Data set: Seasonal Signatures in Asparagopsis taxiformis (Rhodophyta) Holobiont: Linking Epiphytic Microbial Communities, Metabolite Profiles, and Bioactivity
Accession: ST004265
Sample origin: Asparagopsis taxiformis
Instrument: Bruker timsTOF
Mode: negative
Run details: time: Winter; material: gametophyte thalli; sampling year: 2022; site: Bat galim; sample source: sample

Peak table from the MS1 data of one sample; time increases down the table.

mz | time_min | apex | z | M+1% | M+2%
270.8261 | 5.46 | 1.6e3 | - | - | -
428.7618 | 5.46 | 1.3e3 | - | - | -
470.6732 | 5.49 | 8.7e3 | - | - | -
472.6722 | 5.49 | 6.4e3 | - | - | -
426.7066 | 5.49 | 4.0e3 | - | - | -
448.7527 | 5.49 | 3.9e3 | - | - | -
428.7032 | 5.49 | 3.8e3 | - | - | -
446.7556 | 5.49 | 3.8e3 | - | - | -
598.6858 | 5.49 | 2.9e3 | - | - | -
520.6545 | 5.49 | 2.5e3 | - | - | -
444.7582 | 5.49 | 2.3e3 | - | - | -
600.6816 | 5.49 | 2.0e3 | - | - | -
478.6598 | 5.49 | 2.0e3 | - | - | -
299.8021 | 5.49 | 1.9e3 | - | - | -
596.6894 | 5.49 | 1.9e3 | - | - | -
266.8298 | 5.49 | 1.6e3 | - | - | -
510.6706 | 5.49 | 1.6e3 | - | - | -
528.6640 | 5.52 | 6.3e3 | - | - | -
530.6612 | 5.52 | 5.5e3 | - | - | -
408.6722 | 5.52 | 3.8e3 | - | - | -
332.7597 | 5.52 | 3.8e3 | - | - | -
334.7571 | 5.52 | 3.4e3 | - | - | -
456.7364 | 5.52 | 1.4e3 | - | - | -
454.7009 | 5.55 | 5.3e3 | - | - | -
452.7028 | 5.55 | 4.6e3 | - | - | -
456.6972 | 5.55 | 3.1e3 | - | - | -
372.7311 | 5.55 | 2.4e3 | - | - | -
570.6570 | 5.55 | 2.3e3 | - | - | -
584.6242 | 5.55 | 2.1e3 | - | - | -
572.6833 | 5.55 | 1.3e3 | - | - | -
440.6805 | 5.58 | 8.7e3 | - | - | -
358.7164 | 5.58 | 8.5e3 | - | - | -
504.6803 | 5.58 | 7.7e3 | - | - | -
671.5041 | 5.58 | 5.5e3 | - | - | -
456.6552 | 5.58 | 5.3e3 | - | - | -
669.5068 | 5.58 | 5.0e3 | - | - | -
352.7228 | 5.58 | 4.5e3 | - | - | -
282.8436 | 5.58 | 4.5e3 | - | - | -
673.5022 | 5.58 | 3.6e3 | - | - | -
840.4019 | 5.58 | 3.4e3 | - | - | -
374.7293 | 5.58 | 3.3e3 | - | - | -
518.6535 | 5.58 | 3.1e3 | - | - | -
438.6839 | 5.58 | 2.8e3 | - | - | -
376.7274 | 5.58 | 2.5e3 | - | - | -
838.4045 | 5.58 | 2.4e3 | - | - | -
370.7415 | 5.58 | 1.4e3 | - | - | -
444.7969 | 5.58 | 1.1e3 | - | - | -
560.6020 | 5.61 | 7.8e3 | - | - | -
404.7453 | 5.61 | 6.9e3 | - | - | -
398.7516 | 5.61 | 6.9e3 | - | - | -
566.5960 | 5.61 | 6.6e3 | - | - | -
568.6747 | 5.61 | 3.1e3 | - | - | -
566.6765 | 5.61 | 2.7e3 | - | - | -
516.6539 | 5.61 | 2.7e3 | - | - | -
284.8417 | 5.61 | 2.6e3 | - | - | -
570.6714 | 5.61 | 2.5e3 | - | - | -
478.7198 | 5.61 | 1.7e3 | - | - | -
488.7489 | 5.61 | 1.5e3 | - | - | -
240.8334 | 5.64 | 6.8e3 | - | - | -
242.8303 | 5.64 | 5.9e3 | - | - | -
834.3683 | 5.64 | 4.2e3 | - | - | -
492.7337 | 5.64 | 3.6e3 | - | - | -
614.6979 | 5.64 | 3.4e3 | - | - | -
610.7042 | 5.64 | 3.1e3 | - | - | -
842.4000 | 5.64 | 2.7e3 | - | - | -
446.7732 | 5.64 | 2.1e3 | - | - | -
476.7231 | 5.64 | 1.6e3 | - | - | -
624.6006 | 5.64 | 1.4e3 | - | - | -
162.9202 | 5.64 | 1.3e3 | - | - | -
840.3634 | 5.67 | 8.7e3 | - | - | -
698.5001 | 5.67 | 7.3e3 | - | - | -
498.7278 | 5.67 | 6.5e3 | - | - | -
524.6819 | 5.67 | 6.0e3 | - | - | -
696.5011 | 5.67 | 5.7e3 | - | - | -
700.4983 | 5.67 | 5.4e3 | - | - | -
612.7010 | 5.67 | 4.9e3 | - | - | -
842.3611 | 5.67 | 4.5e3 | - | - | -
504.5989 | 5.67 | 4.2e3 | - | - | -
420.7164 | 5.67 | 4.1e3 | - | - | -
880.3558 | 5.67 | 4.1e3 | - | - | -
890.3463 | 5.67 | 3.5e3 | - | - | -
522.5873 | 5.67 | 3.4e3 | - | - | -
520.5891 | 5.67 | 3.4e3 | - | - | -
518.5920 | 5.67 | 2.3e3 | - | - | -
336.7547 | 5.67 | 2.2e3 | - | - | -
642.6099 | 5.67 | 1.9e3 | - | - | -
250.7539 | 5.67 | 1.8e3 | - | - | -
572.6553 | 5.67 | 1.3e3 | - | - | -
444.7418 | 5.67 | 1.3e3 | - | - | -
494.6906 | 5.71 | 6.1e3 | - | - | -
442.6428 | 5.71 | 5.9e3 | - | - | -
588.6646 | 5.71 | 3.9e3 | - | - | -
644.5895 | 5.71 | 2.3e3 | - | - | -
480.7360 | 5.71 | 2.2e3 | - | - | -
584.6697 | 5.71 | 1.8e3 | - | - | -
312.8363 | 5.71 | 1.7e3 | - | - | -
308.8414 | 5.71 | 1.6e3 | - | - | -
546.6749 | 5.71 | 1.4e3 | - | - | -
516.6977 | 5.71 | 1.4e3 | - | - | -
672.5828 | 5.71 | 1.3e3 | - | - | -
720.5232 | 5.74 | 8.4e3 | - | - | -
584.6023 | 5.74 | 5.1e3 | - | - | -
504.6392 | 5.74 | 4.8e3 | - | - | -
722.5206 | 5.74 | 4.6e3 | - | - | -
406.7018 | 5.74 | 4.6e3 | - | - | -
888.3884 | 5.74 | 4.4e3 | - | - | -
586.6663 | 5.74 | 4.0e3 | - | - | -
484.7283 | 5.74 | 3.3e3 | - | - | -
320.9636 | 5.74 | 3.3e3 | - | - | -
482.7328 | 5.74 | 2.9e3 | - | - | -
890.3850 | 5.74 | 2.8e3 | - | - | -
550.6283 | 5.74 | 2.8e3 | - | - | -
622.6012 | 5.74 | 2.2e3 | - | - | -
632.6813 | 5.74 | 2.1e3 | - | - | -
327.2005 | 5.74 | 1.9e3 | - | - | -
428.7452 | 5.74 | 1.6e3 | - | - | -
460.6545 | 5.77 | 7.6e3 | - | - | -
458.6565 | 5.77 | 7.5e3 | - | - | -
638.5836 | 5.77 | 7.4e3 | - | - | -
636.5862 | 5.77 | 5.7e3 | - | - | -
672.6347 | 5.77 | 4.8e3 | - | - | -
640.5799 | 5.77 | 4.4e3 | - | - | -
422.7132 | 5.77 | 3.4e3 | - | - | -
424.7089 | 5.77 | 3.0e3 | - | - | -
532.6744 | 5.77 | 2.9e3 | - | - | -
332.8401 | 5.77 | 1.5e3 | - | - | -
592.6265 | 5.77 | 1.5e3 | - | - | -
724.5177 | 5.77 | 1.3e3 | - | - | -
392.7457 | 5.80 | 7.2e3 | - | - | -
386.7510 | 5.80 | 6.9e3 | - | - | -
634.5901 | 5.80 | 3.4e3 | - | - | -
560.6485 | 5.80 | 2.9e3 | - | - | -
496.6421 | 5.83 | 8.4e3 | - | - | -
564.7334 | 5.83 | 7.9e3 | - | - | -
492.6449 | 5.83 | 7.2e3 | - | - | -
896.3167 | 5.83 | 5.7e3 | - | - | -
662.4992 | 5.83 | 5.3e3 | - | - | -
914.3273 | 5.83 | 4.8e3 | - | - | -
424.6727 | 5.83 | 4.4e3 | - | - | -
614.5946 | 5.83 | 4.3e3 | - | - | -
616.5923 | 5.83 | 4.3e3 | - | - | -
246.8262 | 5.83 | 4.2e3 | - | - | -
384.7401 | 5.83 | 4.1e3 | - | - | -
618.5910 | 5.83 | 4.1e3 | - | - | -
262.8216 | 5.83 | 4.0e3 | - | - | -
912.3306 | 5.83 | 3.7e3 | - | - | -
338.7529 | 5.83 | 3.4e3 | - | - | -
512.6662 | 5.83 | 3.2e3 | - | - | -
628.6931 | 5.83 | 3.0e3 | - | - | -
210.8876 | 5.83 | 2.8e3 | - | - | -
612.5961 | 5.83 | 2.7e3 | - | - | -
436.7350 | 5.83 | 2.7e3 | - | - | -
712.4988 | 5.83 | 2.4e3 | - | - | -
926.3427 | 5.83 | 2.4e3 | - | - | -
340.7683 | 5.83 | 2.3e3 | - | - | -
382.7425 | 5.83 | 2.2e3 | - | - | -
578.6603 | 5.83 | 2.2e3 | - | - | -
338.7701 | 5.83 | 2.0e3 | - | - | -
678.4976 | 5.83 | 1.9e3 | - | - | -
630.6879 | 5.83 | 1.9e3 | - | - | -
262.8385 | 5.83 | 1.9e3 | - | - | -
576.6642 | 5.83 | 1.5e3 | - | - | -
162.9009 | 5.83 | 1.2e3 | - | - | -
668.4940 | 5.86 | 5.2e3 | - | - | -
380.7148 | 5.86 | 4.7e3 | - | - | -
340.7506 | 5.86 | 4.6e3 | - | - | -
836.4489 | 5.86 | 4.1e3 | - | - | -
838.4469 | 5.86 | 4.0e3 | - | - | -
630.6099 | 5.86 | 3.7e3 | - | - | -
582.6271 | 5.86 | 3.5e3 | - | - | -
264.8197 | 5.86 | 3.3e3 | - | - | -
840.4459 | 5.86 | 2.8e3 | - | - | -
514.6993 | 5.86 | 2.6e3 | - | - | -
342.7486 | 5.86 | 2.4e3 | - | - | -
446.8606 | 5.86 | 2.3e3 | - | - | -
710.5018 | 5.86 | 2.3e3 | - | - | -
580.6610 | 5.86 | 2.1e3 | - | - | -
562.6465 | 5.86 | 2.1e3 | - | - | -
509.6521 | 5.86 | 1.8e3 | - | - | -
404.7624 | 5.86 | 1.5e3 | - | - | -
670.4937 | 5.86 | 1.2e3 | - | - | -
586.6495 | 5.89 | 6.5e3 | - | - | -
584.6515 | 5.89 | 5.0e3 | - | - | -
312.8233 | 5.89 | 4.7e3 | - | - | -
588.6474 | 5.89 | 4.2e3 | - | - | -
702.5232 | 5.89 | 3.7e3 | - | - | -
584.6255 | 5.89 | 3.6e3 | - | - | -
568.5759 | 5.89 | 3.4e3 | - | - | -
600.5910 | 5.89 | 3.0e3 | - | - | -
596.7060 | 5.89 | 2.8e3 | - | - | -
698.5141 | 5.89 | 2.7e3 | - | - | -
512.6999 | 5.89 | 2.1e3 | - | - | -
594.7070 | 5.89 | 2.1e3 | - | - | -
590.6480 | 5.89 | 1.8e3 | - | - | -
544.7300 | 5.89 | 1.2e3 | - | - | -
514.6478 | 5.92 | 8.4e3 | - | - | -
504.6798 | 5.92 | 7.3e3 | - | - | -
418.7598 | 5.92 | 5.5e3 | - | - | -
420.7581 | 5.92 | 5.2e3 | - | - | -
578.5946 | 5.92 | 4.4e3 | - | - | -
580.5929 | 5.92 | 4.1e3 | - | - | -
440.7446 | 5.92 | 3.9e3 | - | - | -
646.6022 | 5.92 | 3.2e3 | - | - | -
442.7428 | 5.92 | 3.2e3 | - | - | -
512.6514 | 5.92 | 3.1e3 | - | - | -
582.5928 | 5.92 | 2.9e3 | - | - | -
644.6049 | 5.92 | 2.8e3 | - | - | -
416.7620 | 5.92 | 2.6e3 | - | - | -
628.6103 | 5.92 | 2.1e3 | - | - | -
598.7022 | 5.92 | 1.9e3 | - | - | -
696.5104 | 5.92 | 1.7e3 | - | - | -
276.9373 | 5.94 | 8.2e3 | - | - | -
516.6450 | 5.94 | 8.2e3 | - | - | -
297.2441 | 5.94 | 6.1e3 | 1 | 20 | -
582.7263 | 5.94 | 4.4e3 | - | - | -
600.4982 | 5.94 | 4.1e3 | - | - | -
598.5001 | 5.94 | 3.8e3 | - | - | -
602.4961 | 5.94 | 3.4e3 | - | - | -
652.5896 | 5.94 | 3.3e3 | - | - | -
580.7275 | 5.94 | 3.3e3 | - | - | -
310.8389 | 5.94 | 3.0e3 | - | - | -
308.8413 | 5.94 | 1.7e3 | - | - | -
221.1162 | 5.94 | 1.6e3 | - | - | -
292.8459 | 5.94 | 1.5e3 | - | - | -
610.7010 | 5.94 | 1.3e3 | - | - | -
576.6801 | 5.94 | 1.3e3 | - | - | -
472.7524 | 5.96 | 8.2e3 | - | - | -
470.7547 | 5.96 | 8.1e3 | - | - | -
290.9529 | 5.96 | 5.6e3 | - | - | -
648.5988 | 5.96 | 4.1e3 | - | - | -
650.5994 | 5.96 | 3.8e3 | - | - | -
392.8443 | 5.96 | 3.1e3 | - | - | -
548.6829 | 5.96 | 3.0e3 | - | - | -
652.6021 | 5.96 | 2.9e3 | - | - | -
576.5976 | 5.96 | 2.8e3 | - | - | -
694.5891 | 5.96 | 2.7e3 | - | - | -
394.8435 | 5.96 | 2.3e3 | - | - | -
468.7564 | 5.96 | 2.2e3 | - | - | -
698.5858 | 5.96 | 2.2e3 | - | - | -
626.5934 | 5.96 | 1.9e3 | - | - | -
574.6839 | 5.96 | 1.9e3 | - | - | -
269.1195 | 5.96 | 1.7e3 | - | - | -
624.6749 | 5.96 | 1.7e3 | - | - | -
456.7390 | 5.96 | 1.7e3 | - | - | -
578.7314 | 5.96 | 1.3e3 | - | - | -
726.5164 | 5.96 | 1.1e3 | - | - | -
358.7565 | 5.98 | 7.7e3 | - | - | -
167.1078 | 5.98 | 5.8e3 | - | - | -
442.6786 | 5.98 | 4.4e3 | - | - | -
140.9380 | 5.98 | 3.0e3 | - | - | -
696.5853 | 5.98 | 3.0e3 | - | - | -
440.6806 | 5.98 | 2.5e3 | - | - | -
582.6722 | 5.98 | 2.4e3 | - | - | -
672.5810 | 5.98 | 2.3e3 | - | - | -
626.6756 | 5.98 | 1.7e3 | - | - | -
574.5984 | 5.98 | 1.6e3 | - | - | -
622.6736 | 5.98 | 1.5e3 | - | - | -
692.5930 | 5.98 | 1.3e3 | - | - | -
614.6665 | 5.98 | 1.2e3 | - | - | -
364.7500 | 6.00 | 6.9e3 | - | - | -
574.5636 | 6.00 | 5.9e3 | - | - | -
770.4214 | 6.00 | 5.4e3 | - | - | -
768.4254 | 6.00 | 5.4e3 | - | - | -
580.5572 | 6.00 | 4.7e3 | - | - | -
536.6666 | 6.00 | 3.4e3 | - | - | -
668.5813 | 6.00 | 2.7e3 | - | - | -
374.7689 | 6.00 | 2.5e3 | - | - | -
138.9403 | 6.00 | 2.3e3 | - | - | -
383.2237 | 6.00 | 2.0e3 | - | - | -
484.6718 | 6.00 | 1.9e3 | - | - | -
612.5848 | 6.00 | 1.8e3 | - | - | -
280.8283 | 6.00 | 1.7e3 | - | - | -
423.2167 | 6.00 | 1.6e3 | - | - | -
564.6784 | 6.00 | 1.5e3 | - | - | -
664.6312 | 6.00 | 1.3e3 | - | - | -
370.7743 | 6.02 | 8.4e3 | - | - | -
372.7715 | 6.02 | 6.7e3 | - | - | -
712.5299 | 6.02 | 6.3e3 | - | - | -
772.4193 | 6.02 | 4.1e3 | - | - | -
202.9173 | 6.02 | 3.8e3 | - | - | -
200.9193 | 6.02 | 3.7e3 | - | - | -
368.7758 | 6.02 | 3.2e3 | - | - | -
690.4959 | 6.02 | 3.2e3 | - | - | -
670.5814 | 6.02 | 2.8e3 | - | - | -
710.5304 | 6.02 | 2.5e3 | - | - | -
730.5215 | 6.02 | 2.0e3 | - | - | -
666.5818 | 6.02 | 1.9e3 | - | - | -
608.5903 | 6.02 | 1.8e3 | - | - | -
566.5958 | 6.02 | 1.7e3 | - | - | -
774.4163 | 6.02 | 1.7e3 | - | - | -
616.6634 | 6.02 | 1.4e3 | - | - | -
516.6575 | 6.04 | 7.5e3 | - | - | -
514.6600 | 6.04 | 7.0e3 | - | - | -
804.5244 | 6.04 | 6.5e3 | - | - | -
518.6560 | 6.04 | 6.1e3 | - | - | -
802.5278 | 6.04 | 5.8e3 | - | - | -
800.5304 | 6.04 | 3.7e3 | - | - | -
806.5233 | 6.04 | 3.0e3 | - | - | -
610.5865 | 6.04 | 2.0e3 | - | - | -
654.5683 | 6.04 | 2.0e3 | - | - | -
594.6726 | 6.04 | 1.8e3 | - | - | -
460.7361 | 6.04 | 1.6e3 | - | - | -
345.2474 | 6.04 | 1.5e3 | - | - | -
206.8314 | 6.04 | 1.4e3 | - | - | -
140.9783 | 6.04 | 1.4e3 | - | - | -
195.1392 | 6.07 | 6.6e3 | - | - | -
171.1391 | 6.07 | 6.6e3 | - | - | -
512.6649 | 6.07 | 6.5e3 | - | - | -
290.7667 | 6.07 | 6.2e3 | - | - | -
508.6694 | 6.07 | 6.1e3 | - | - | -
610.6210 | 6.07 | 4.2e3 | - | - | -
612.6190 | 6.07 | 4.1e3 | - | - | -
538.6658 | 6.07 | 4.1e3 | - | - | -
304.8049 | 6.07 | 3.6e3 | - | - | -
506.6726 | 6.07 | 3.0e3 | - | - | -
570.6889 | 6.07 | 3.0e3 | - | - | -
706.5888 | 6.07 | 2.9e3 | - | - | -
614.6159 | 6.07 | 2.7e3 | - | - | -
708.5885 | 6.07 | 2.7e3 | - | - | -
608.6230 | 6.07 | 2.6e3 | - | - | -
458.7374 | 6.07 | 2.2e3 | - | - | -
566.6358 | 6.07 | 2.1e3 | - | - | -
306.8025 | 6.07 | 2.0e3 | - | - | -
676.5960 | 6.07 | 1.9e3 | - | - | -
568.6344 | 6.07 | 1.9e3 | - | - | -
598.6653 | 6.07 | 1.8e3 | - | - | -
710.5865 | 6.07 | 1.8e3 | - | - | -
660.5841 | 6.07 | 1.7e3 | - | - | -
600.6625 | 6.07 | 1.6e3 | - | - | -
500.7487 | 6.07 | 1.5e3 | - | - | -
716.6153 | 6.07 | 1.5e3 | - | - | -
596.6714 | 6.07 | 1.4e3 | - | - | -
490.7586 | 6.10 | 8.4e3 | - | - | -
756.5385 | 6.10 | 8.3e3 | - | - | -
270.8841 | 6.10 | 8.1e3 | - | - | -
720.4969 | 6.10 | 7.2e3 | - | - | -
758.5372 | 6.10 | 7.1e3 | - | - | -
488.7607 | 6.10 | 6.9e3 | - | - | -
722.4944 | 6.10 | 6.7e3 | - | - | -
754.5417 | 6.10 | 6.5e3 | - | - | -
700.5117 | 6.10 | 5.8e3 | - | - | -
718.5010 | 6.10 | 5.8e3 | - | - | -
476.7443 | 6.10 | 5.6e3 | - | - | -
428.7410 | 6.10 | 5.3e3 | - | - | -
430.7384 | 6.10 | 5.0e3 | - | - | -
474.7487 | 6.10 | 4.9e3 | - | - | -
492.7560 | 6.10 | 4.5e3 | - | - | -
724.4921 | 6.10 | 4.0e3 | - | - | -
254.8713 | 6.10 | 3.8e3 | - | - | -
784.5340 | 6.10 | 3.7e3 | - | - | -
702.5109 | 6.10 | 3.7e3 | - | - | -
236.9051 | 6.10 | 3.4e3 | - | - | -
760.5336 | 6.10 | 3.4e3 | - | - | -
752.5402 | 6.10 | 3.2e3 | - | - | -
394.8222 | 6.10 | 3.2e3 | - | - | -
250.7539 | 6.10 | 3.0e3 | - | - | -
478.7194 | 6.10 | 2.9e3 | - | - | -
786.5318 | 6.10 | 2.8e3 | - | - | -
782.5340 | 6.10 | 2.6e3 | - | - | -
396.8174 | 6.10 | 2.6e3 | - | - | -
558.6522 | 6.10 | 2.6e3 | - | - | -
259.1917 | 6.10 | 2.4e3 | - | - | -
634.5163 | 6.10 | 2.1e3 | - | - | -
674.6232 | 6.10 | 1.9e3 | - | - | -
498.7504 | 6.10 | 1.8e3 | - | - | -
834.4488 | 6.10 | 1.6e3 | - | - | -
836.4484 | 6.10 | 1.6e3 | - | - | -
626.6636 | 6.10 | 1.6e3 | - | - | -
392.8247 | 6.10 | 1.5e3 | - | - | -
410.6701 | 6.13 | 7.7e3 | - | - | -
728.4928 | 6.13 | 4.7e3 | - | - | -
730.4912 | 6.13 | 4.3e3 | - | - | -
726.4934 | 6.13 | 3.5e3 | - | - | -
746.5019 | 6.13 | 3.2e3 | - | - | -
252.7518 | 6.13 | 2.9e3 | - | - | -
748.5010 | 6.13 | 2.8e3 | - | - | -
526.6696 | 6.13 | 2.5e3 | - | - | -
476.7217 | 6.13 | 2.4e3 | - | - | -
744.5068 | 6.13 | 1.9e3 | - | - | -
378.8287 | 6.13 | 1.5e3 | - | - | -
680.5193 | 6.16 | 6.9e3 | - | - | -
208.9281 | 6.16 | 6.2e3 | - | - | -
206.9299 | 6.16 | 6.1e3 | - | - | -
284.9540 | 6.16 | 5.5e3 | - | - | -
620.5895 | 6.16 | 5.1e3 | - | - | -
622.5860 | 6.16 | 4.6e3 | - | - | -
558.6708 | 6.16 | 2.6e3 | - | - | -
624.5854 | 6.16 | 2.3e3 | - | - | -
685.5208 | 6.16 | 2.3e3 | - | - | -
687.5189 | 6.16 | 1.9e3 | - | - | -
676.5796 | 6.16 | 1.3e3 | - | - | -
604.5946 | 6.19 | 8.5e3 | - | - | -
798.5868 | 6.19 | 8.3e3 | - | - | -
568.5070 | 6.19 | 7.9e3 | - | - | -
320.8258 | 6.19 | 7.6e3 | - | - | -
412.6850 | 6.19 | 7.5e3 | - | - | -
800.5865 | 6.19 | 7.1e3 | - | - | -
796.5897 | 6.19 | 6.8e3 | - | - | -
732.5411 | 6.19 | 6.5e3 | - | - | -
668.6266 | 6.19 | 5.9e3 | - | - | -
